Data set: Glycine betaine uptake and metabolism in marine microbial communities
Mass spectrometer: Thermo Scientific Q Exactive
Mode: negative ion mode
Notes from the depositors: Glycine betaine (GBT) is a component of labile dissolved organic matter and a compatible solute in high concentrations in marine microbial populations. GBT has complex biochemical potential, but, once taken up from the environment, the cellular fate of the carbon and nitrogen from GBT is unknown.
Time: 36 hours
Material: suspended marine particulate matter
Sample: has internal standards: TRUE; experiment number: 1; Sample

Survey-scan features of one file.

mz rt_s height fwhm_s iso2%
256.9466 1004 1.6e5 29 -
101.0233 1004 1.4e5 24 -
117.0182 1004 1.2e5 38 -
112.9844 1004 1.2e5 8 -
198.9555 1004 1.1e5 14 -
60.9570 1005 2.6e5 14 -
105.9348 1005 1.5e5 55 -
87.0188 1005 1.3e5 21 -
141.0004 1005 9.2e4 9 -
102.0549 1005 7.6e4 6 -
61.0168 1006 2.7e5 25 -
348.8701 1006 1.0e5 9 -
61.0358 1007 3.1e5 48 -
210.0590 1007 2.1e5 25 -
63.9994 1008 1.5e5 16 -
215.0738 1010 2.1e5 26 -
60.9582 1010 2.0e5 9 -
138.0187 1012 1.3e5 7 -
184.9375 1012 8.0e4 6 -
286.8886 1013 1.4e5 17 -
236.9147 1013 1.2e5 10 -
173.9769 1013 8.2e4 6 -
227.9769 1014 2.3e5 11 -
304.9206 1014 1.9e5 73 -
137.9395 1014 1.0e5 27 -
61.0061 1015 1.3e5 6 -
244.9032 1015 1.3e5 5 -
249.9702 1016 1.4e5 43 -
203.9284 1017 1.7e5 23 -
80.0105 1017 1.3e5 9 -
61.0092 1018 1.8e5 9 -
60.9734 1018 1.6e5 22 -
253.9027 1018 1.5e5 12 -
157.0115 1018 1.2e5 12 -
257.9214 1019 1.4e5 15 -
112.9981 1020 1.2e5 12 -
112.9845 1021 1.2e5 8 -
338.8959 1021 1.1e5 11 -
175.0618 1022 5.9e5 4 -
121.0508 1022 5.7e5 12 -
66.0085 1022 5.5e5 9 -
133.0510 1022 5.2e5 11 -
157.0511 1022 5.0e5 12 -
118.0399 1022 5.0e5 8 -
150.0663 1022 4.7e5 12 -
171.0668 1022 4.5e5 11 -
147.0667 1022 4.4e5 7 -
186.0779 1022 4.3e5 6 -
123.0553 1022 3.6e5 23 -
90.0086 1022 3.5e5 13 -
146.0715 1022 3.2e5 6 -
110.0348 1022 3.1e5 9 -
108.0191 1022 2.9e5 11 -
177.0775 1022 2.8e5 14 -
172.0622 1022 2.7e5 6 -
121.0396 1022 2.7e5 22 -
173.0461 1022 2.5e5 9 -
160.0509 1022 2.4e5 8 -
93.0082 1022 2.4e5 9 -
198.0779 1022 2.3e5 16 -
119.0240 1022 2.3e5 9 -
216.0888 1022 2.2e5 18 -
161.0459 1022 2.2e5 8 -
97.0396 1022 2.1e5 17 -
187.0618 1022 2.0e5 11 -
190.0728 1022 2.0e5 10 -
73.0283 1022 2.0e5 167 -
149.0459 1022 1.9e5 13 -
146.0350 1022 1.9e5 7 -
111.0188 1022 1.8e5 9 -
137.0347 1022 1.8e5 16 -
202.0730 1022 1.7e5 15 -
116.0244 1022 1.6e5 9 -
96.0556 1022 1.5e5 9 -
185.0826 1022 1.2e5 9 -
245.9137 1022 1.1e5 8 -
189.0776 1023 3.3e5 9 -
61.0270 1024 3.7e5 64 -
146.0237 1025 1.2e5 8 -
159.0668 1026 4.4e5 12 -
98.0236 1026 4.1e5 34 -
61.0358 1026 2.8e5 8 -
156.0559 1026 1.1e5 11 -
60.9565 1027 3.4e5 32 -
248.9223 1027 1.6e5 42 -
61.0170 1028 2.0e5 10 -
322.9186 1029 1.1e5 9 -
227.9731 1030 2.2e5 75 -
133.0397 1032 2.1e5 20 -
125.0345 1032 1.7e5 33 -
105.9348 1032 1.4e5 26 -
166.0615 1032 1.2e5 12 -
286.8886 1032 1.1e5 8 -
61.0048 1033 3.1e5 12 -
256.9111 1033 2.3e5 76 -
80.0105 1033 1.4e5 24 -
93.0082 1033 1.8e5 10 -
339.9045 1033 1.4e5 14 -
61.0094 1035 1.5e5 20 -
173.9770 1035 1.4e5 4 -
